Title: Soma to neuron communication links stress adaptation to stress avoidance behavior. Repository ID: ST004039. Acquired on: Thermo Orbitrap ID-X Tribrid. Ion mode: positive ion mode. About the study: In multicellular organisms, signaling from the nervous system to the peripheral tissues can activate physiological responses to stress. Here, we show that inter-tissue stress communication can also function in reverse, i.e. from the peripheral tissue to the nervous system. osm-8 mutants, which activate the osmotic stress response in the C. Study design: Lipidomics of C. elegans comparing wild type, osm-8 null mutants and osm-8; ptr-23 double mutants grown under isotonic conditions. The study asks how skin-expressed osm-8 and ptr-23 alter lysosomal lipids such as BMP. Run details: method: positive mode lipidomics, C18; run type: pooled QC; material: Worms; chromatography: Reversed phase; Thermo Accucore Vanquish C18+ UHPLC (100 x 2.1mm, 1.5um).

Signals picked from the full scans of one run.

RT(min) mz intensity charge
16.97 772.666 1.5e5 -
17.00 606.582 3.3e5 -
17.00 866.663 2.6e5 1
17.02 643.527 1.0e6 1
17.02 1131.971 7.8e5 1
17.02 780.588 5.1e5 1
17.02 824.616 5.1e5 1
17.02 577.480 3.9e5 -
17.02 339.289 3.9e5 -
17.02 659.484 2.3e5 -
17.05 612.556 1.3e6 1
17.05 666.603 7.5e5 1
17.05 775.632 5.9e5 1
17.05 742.598 3.4e5 1
17.05 523.545 2.9e5 -
17.05 505.534 2.2e5 -
17.07 728.582 1.3e6 1
17.07 746.609 9.1e5 -
17.07 756.613 5.4e5 -
17.07 450.431 4.0e5 -
17.07 788.653 3.9e5 -
17.07 617.511 3.8e5 1
17.07 582.582 2.4e5 -
17.07 640.552 2.1e5 1
17.07 801.621 1.5e5 -
17.07 997.743 1.5e5 -
17.12 662.572 1.7e6 1
17.12 656.619 3.3e5 -
17.12 603.534 2.5e5 -
17.12 770.606 2.0e5 -
17.15 350.217 4.0e5 -
17.15 352.233 3.6e5 -
17.15 796.582 3.5e5 -
17.15 306.191 2.8e5 -
17.15 290.196 2.0e5 -
17.15 504.317 1.8e5 -
17.15 886.690 1.6e5 -
17.17 725.397 1.1e6 1
17.17 766.572 5.0e5 1
17.17 420.259 4.1e5 -
17.17 652.551 3.3e5 -
17.17 748.585 2.1e5 -
17.17 344.207 1.9e5 -
17.20 842.663 1.3e6 1
17.20 576.571 1.2e6 1
17.20 789.684 9.5e5 1
17.20 812.616 5.6e5 1
17.20 681.687 3.8e5 -
17.20 616.564 3.6e5 -
17.22 711.697 1.5e6 1
17.22 804.648 8.3e5 1
17.22 1368.176 7.1e5 1
17.22 725.713 5.9e5 1
17.22 627.612 4.1e5 -
17.22 380.228 3.2e5 -
17.22 697.682 2.1e5 -
17.22 652.636 2.0e5 -
17.25 783.682 1.5e6 1
17.25 682.645 1.4e6 1
17.25 686.593 9.7e5 1
17.25 768.671 9.1e5 1
17.25 812.734 8.5e5 1
17.25 1350.218 8.4e5 -
17.25 1270.160 5.7e5 1
17.25 664.588 3.9e5 1
17.25 826.749 3.4e5 1
17.25 651.556 3.2e5 -
17.25 492.280 1.8e5 -
17.28 676.587 7.5e5 1
17.28 714.624 4.3e5 1
17.28 669.566 3.8e5 1
17.28 788.653 3.7e5 1
17.28 691.548 2.6e5 -
17.30 819.695 4.0e5 1
17.30 825.619 1.6e5 -
17.33 698.666 5.3e5 -
17.33 846.702 4.5e5 -
17.33 823.666 3.8e5 -
17.33 678.600 3.0e5 -
17.33 666.567 2.9e5 -
17.33 726.697 2.1e5 -
17.33 768.613 1.7e5 -
17.35 719.616 1.8e6 1
17.35 784.739 1.8e6 1
17.35 638.572 1.1e6 -
17.35 798.755 5.2e5 1
17.35 525.561 4.4e5 -
17.35 834.710 3.9e5 1
17.35 756.708 2.8e5 1
17.35 770.723 2.8e5 1
17.35 643.527 1.6e5 -
17.35 572.525 1.5e5 -
17.38 753.671 6.5e5 -
17.38 770.606 4.5e5 1
17.38 476.285 2.1e5 -
17.38 760.622 1.5e5 -
17.40 796.665 1.4e6 1
17.40 770.629 1.1e6 1
17.40 836.658 1.0e6 1
17.40 859.735 8.7e5 1
17.40 652.624 1.6e5 -
17.43 626.572 8.9e5 1
17.43 584.598 4.0e5 -
17.43 646.577 3.9e5 -
17.43 768.587 3.7e5 -
17.43 631.527 1.8e5 -
17.45 539.540 1.1e6 -
17.45 704.582 4.7e5 1
17.45 804.647 3.6e5 -
17.45 461.508 2.0e5 -
17.45 732.614 1.7e5 -
17.48 853.676 4.0e5 1
17.48 654.567 2.5e5 1
17.48 414.270 1.9e5 -
17.48 822.598 1.7e5 -
17.50 638.572 1.5e6 1
17.50 643.527 4.5e5 1
17.50 868.681 3.7e5 1
17.53 846.703 1.8e6 1
17.53 762.601 4.4e5 -
17.53 759.637 3.8e5 1
17.53 666.604 2.2e5 -
17.55 769.587 8.5e5 1
17.55 686.593 6.0e5 1
17.55 714.625 2.4e5 -
17.55 691.548 2.3e5 -
17.55 669.566 2.1e5 -
17.58 772.621 6.6e5 1
17.61 620.598 7.9e5 -
17.61 666.567 7.2e5 1
17.61 718.598 5.2e5 1
17.61 832.241 4.5e5 -
17.61 694.598 4.5e5 1
17.61 652.588 4.1e5 -
17.61 914.766 3.4e5 -
17.61 730.598 3.4e5 1
17.61 603.535 1.7e5 -
17.63 830.664 1.1e6 -
17.63 768.588 6.3e5 -
17.63 664.588 4.7e5 1
17.66 800.661 1.4e6 1
17.66 596.598 1.2e6 1
17.66 841.688 3.8e5 -
17.66 870.739 3.2e5 -
17.66 805.616 2.8e5 -
17.66 832.671 1.9e5 -
17.68 784.624 6.2e5 1
17.68 692.617 2.6e5 -
17.71 815.700 1.0e6 -
17.71 626.608 7.3e5 1
17.71 769.666 6.9e5 1
17.71 798.718 6.8e5 -
17.71 733.595 5.3e5 1
17.71 798.682 3.3e5 -
17.71 681.586 3.1e5 -
17.71 810.599 2.9e5 -
17.73 826.632 5.3e5 1
17.73 780.588 2.0e5 -
17.76 692.582 2.8e5 -
17.78 695.702 1.7e6 1
17.78 666.651 1.7e6 1
17.78 846.714 1.2e6 -
17.78 653.656 1.1e6 1
17.78 803.700 1.1e6 1
17.78 709.718 7.2e5 1
17.78 725.713 6.6e5 1
17.78 1052.764 3.4e5 1
17.78 730.598 2.8e5 -
17.78 818.663 2.5e5 -
17.78 681.687 2.2e5 -
17.78 758.629 1.8e5 -
17.81 660.590 1.7e6 1
17.81 683.666 9.1e5 1
17.81 642.567 3.7e5 -
17.81 696.662 3.6e5 1
17.81 670.598 2.2e5 -
17.81 466.301 1.9e5 -
17.81 424.254 1.6e5 -
17.83 657.543 6.5e5 1
17.83 680.619 5.0e5 1
17.83 860.718 3.4e5 -
17.83 438.270 1.9e5 -
17.86 858.660 8.0e5 -
17.86 654.567 5.8e5 1
17.86 886.692 4.6e5 -
17.86 626.572 3.4e5 1
17.86 682.599 2.8e5 1
17.88 692.616 9.4e5 1
17.88 715.692 4.9e5 1
17.88 796.624 4.6e5 1
17.91 815.700 1.7e6 1
17.91 640.624 1.6e6 1
17.91 611.572 1.5e6 1
17.91 575.501 1.2e6 1
17.91 744.614 5.1e5 1
17.91 596.561 5.0e5 -
17.91 850.674 4.9e5 1
17.91 848.729 4.1e5 1
17.91 654.640 3.6e5 -
17.91 810.681 3.5e5 1
17.91 756.672 3.1e5 -
17.91 772.645 2.8e5 1
17.91 617.550 2.0e5 -
17.91 888.705 1.7e5 -
17.91 860.674 1.6e5 -
17.93 760.621 1.8e6 1
17.93 680.582 1.2e6 1
17.93 708.614 5.9e5 1
17.93 782.603 1.5e5 -
17.96 756.614 2.3e5 -
17.99 844.679 8.2e5 1
17.99 867.692 4.3e5 1
17.99 818.663 3.5e5 1
17.99 593.598 3.5e5 1
17.99 814.632 3.4e5 1
17.99 678.603 2.8e5 1
17.99 294.191 1.7e5 -
18.01 860.718 1.5e6 1
18.01 364.233 4.7e5 -
18.01 346.222 4.7e5 1
18.01 334.223 3.1e5 -
18.01 348.238 2.7e5 -
18.01 680.703 1.7e5 -
18.01 776.617 1.7e5 -
18.01 330.191 1.5e5 -
18.04 636.593 1.8e5 -
18.04 368.228 1.6e5 -
18.09 877.737 4.7e5 1
18.09 786.640 1.8e5 1
18.11 674.606 1.8e6 1
18.11 734.630 9.4e5 1
18.11 622.613 6.8e5 -
18.11 697.682 5.6e5 -
18.11 666.603 3.5e5 1
18.11 711.554 3.2e5 -
18.14 568.566 3.9e5 1
18.14 744.613 3.5e5 -
18.16 749.548 1.5e6 1
18.16 727.566 1.1e6 1
18.16 756.614 1.1e6 1
18.16 785.619 1.0e6 -
18.16 645.543 4.2e5 1
18.16 814.671 3.6e5 1
18.16 668.619 2.8e5 -
18.19 798.718 1.7e6 1
18.19 684.650 1.4e6 -
18.19 632.595 4.6e5 1
18.19 840.765 4.0e5 -
18.19 697.718 3.3e5 -
18.19 824.614 2.5e5 -
18.21 694.598 9.9e5 1
18.21 696.614 9.6e5 1
18.21 842.708 9.1e5 1
18.21 738.661 3.7e5 -
18.21 673.538 3.5e5 -
18.21 332.207 3.4e5 -
18.24 753.428 1.1e6 -
18.24 448.291 6.0e5 -
18.24 432.296 4.9e5 -
18.24 404.264 4.8e5 -
18.24 446.311 4.6e5 -
18.24 388.269 4.6e5 -
18.24 462.306 4.5e5 1
18.24 418.280 4.5e5 -
18.24 392.264 4.3e5 1
18.24 450.306 3.9e5 1
18.24 614.572 3.4e5 -
18.24 360.238 3.3e5 1
18.24 434.275 3.1e5 -
18.24 460.327 3.0e5 -
18.24 374.254 3.0e5 1
18.24 376.269 2.8e5 -
18.24 640.624 2.7e5 -
18.24 372.275 2.3e5 -
18.24 522.327 2.2e5 -
18.24 362.254 2.2e5 -
18.24 436.290 1.9e5 -
18.24 546.364 1.6e5 -
18.24 336.238 1.5e5 -
18.26 506.332 3.2e5 -
18.26 476.322 3.0e5 -
18.26 464.285 3.0e5 -
18.26 402.249 2.8e5 -
18.26 444.296 2.5e5 -
18.26 386.254 2.3e5 -
18.26 422.275 2.2e5 -
18.26 502.337 2.2e5 -
18.26 358.259 2.0e5 -
18.26 450.270 1.9e5 -
18.26 472.327 1.8e5 -
18.26 832.679 1.8e5 -
18.26 534.327 1.6e5 -
18.26 450.358 1.5e5 -
18.29 1304.241 1.6e6 1
18.29 859.726 1.6e6 1
18.29 709.718 1.2e6 1
18.29 604.603 1.1e6 -
18.29 714.624 5.5e5 1
18.29 408.259 4.6e5 1
18.29 817.715 3.8e5 1
18.29 644.595 3.6e5 -
18.29 446.275 2.6e5 -
18.29 478.301 2.6e5 -
18.29 378.249 2.3e5 -
18.29 433.254 2.3e5 -
18.29 540.535 1.8e5 -
18.29 352.197 1.7e5 -
18.32 742.693 9.6e5 1
18.32 710.677 8.5e5 1
18.32 812.770 5.5e5 1
18.32 732.613 4.8e5 1
18.32 655.644 4.4e5 -
18.32 783.718 4.0e5 1
18.32 747.648 3.7e5 -
18.32 679.587 3.0e5 -
18.32 826.786 1.6e5 -
18.34 809.484 1.6e6 1
18.34 740.676 1.4e6 1
18.34 768.707 1.3e6 1
18.34 697.598 2.7e5 -
18.34 760.645 2.1e5 -
18.37 706.632 3.9e5 -
18.37 742.656 2.2e5 1
18.37 366.249 1.5e5 -
18.39 748.645 1.4e6 1
18.39 829.716 9.7e5 1
18.39 607.566 6.2e5 -
18.39 624.593 5.3e5 1
18.39 864.690 3.4e5 1
18.39 725.569 3.2e5 -
18.39 790.692 2.9e5 -
18.39 761.642 2.8e5 -
18.39 920.710 1.9e5 -
18.44 828.648 2.5e5 1
18.47 874.732 4.7e5 1
18.47 744.614 3.0e5 -
18.47 772.645 1.7e5 -
18.49 682.598 1.6e6 1
18.49 710.630 7.8e5 1
18.49 567.571 3.4e5 -
18.49 656.583 3.1e5 -
18.49 687.554 2.2e5 -
18.52 413.266 5.8e5 -
18.52 666.603 3.9e5 1
18.54 684.629 4.6e5 -
18.54 624.593 4.1e5 -
18.54 891.752 3.2e5 1
18.54 715.628 2.3e5 -
18.57 720.614 1.1e6 1
18.57 746.630 7.7e5 1
18.57 688.622 7.6e5 -
18.57 812.655 4.2e5 1
18.57 753.744 4.2e5 -
18.57 758.629 3.4e5 1
18.57 878.664 3.0e5 1
18.57 842.703 2.0e5 -
18.57 770.630 1.5e5 1
18.60 636.629 1.8e6 1
18.60 699.553 9.7e5 1
18.60 764.676 7.8e5 1
18.60 735.624 3.8e5 -
18.60 778.692 2.9e5 -
18.60 840.687 2.5e5 1
18.60 774.661 2.1e5 1
18.60 858.695 1.9e5 1
18.60 462.270 1.8e5 -
18.60 650.609 1.6e5 -
18.62 756.671 1.8e6 1
18.62 784.703 1.7e6 1
18.62 826.750 8.3e5 -
18.65 698.666 1.2e6 1
18.65 856.724 6.0e5 1
18.67 624.629 1.5e6 1
18.67 710.631 4.5e5 1
18.70 654.640 8.7e5 1
18.70 843.731 4.3e5 1
18.72 872.676 7.1e5 1
18.75 688.621 1.6e6 1
18.75 618.618 1.6e6 1
18.75 658.611 1.2e6 1
18.75 723.734 1.0e6 1
18.75 711.698 7.7e5 1
18.75 753.744 5.6e5 -
18.75 694.682 5.3e5 -
18.75 681.687 4.3e5 -
18.75 724.693 2.3e5 -
18.75 669.659 2.1e5 -
18.75 482.296 1.7e5 -
18.77 936.708 7.3e5 1
18.77 621.582 3.5e5 -
18.77 831.731 2.4e5 1
18.80 670.598 6.3e5 -
18.80 816.648 5.1e5 1
18.80 757.675 3.4e5 -
18.80 784.645 3.3e5 1
18.82 735.633 7.8e5 -
18.82 1030.783 6.8e5 1
18.82 720.647 4.0e5 -
18.82 792.708 3.4e5 -
18.82 654.603 1.8e5 -
